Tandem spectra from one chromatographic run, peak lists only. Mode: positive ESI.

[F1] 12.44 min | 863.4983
[158.9675,32%];[226.9523,96%];[294.9421,17%];[496.5787,14%];[575.2643,24%];[594.2958,13%];[594.3337,21%];[595.3318,36%];[603.2572,23%];[635.2888,100%];[636.2887,33%];[637.3055,16%];[653.2965,35%];[654.3029,18%];[845.4968,16%];[859.6777,14%];[861.6378,14%];[863.5002,82%]

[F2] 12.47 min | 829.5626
[109.1002,7%];[170.1083,7%];[181.0861,6%];[252.1402,6%];[258.2796,6%];[357.2091,7%];[369.7988,6%];[375.2148,6%];[441.0858,6%];[455.2334,6%];[508.0193,6%];[591.5002,9%];[785.5408,19%];[811.5347,8%];[812.5640,8%];[813.5265,7%];[827.6586,9%];[829.5631,100%]

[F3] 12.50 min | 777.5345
[109.1035,4%];[209.1907,4%];[235.1299,4%];[439.3246,4%];[452.5123,4%];[495.5791,5%];[506.3222,6%];[522.5989,6%];[523.5989,4%];[565.3842,4%];[705.9103,4%];[733.4966,6%];[734.9312,4%];[773.5578,5%];[774.5739,4%];[774.8478,4%];[775.5583,8%];[777.5276,100%]

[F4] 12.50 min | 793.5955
[130.1638,10%];[158.9603,12%];[226.9541,56%];[245.1088,12%];[252.8752,10%];[320.8671,11%];[357.1990,9%];[392.9303,10%];[522.5989,11%];[538.3562,12%];[539.3656,19%];[540.3713,10%];[595.3326,10%];[702.1768,10%];[790.5449,18%];[791.3469,11%];[791.5430,26%];[793.5966,100%]

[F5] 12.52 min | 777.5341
[107.0847,3%];[223.9664,4%];[226.9538,5%];[274.9021,4%];[279.0823,4%];[448.7169,4%];[494.5855,4%];[495.5878,3%];[605.5049,4%];[711.5207,4%];[771.8284,4%];[774.5037,3%];[774.6202,4%];[774.8651,4%];[775.0774,3%];[775.4930,4%];[775.6193,4%];[777.5342,100%]

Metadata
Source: Cyanobacteria
MS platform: maXis
Method: maXis instrument
Project: Cyanobacterial collection Plate31
Tags: cyanobacteria
Repository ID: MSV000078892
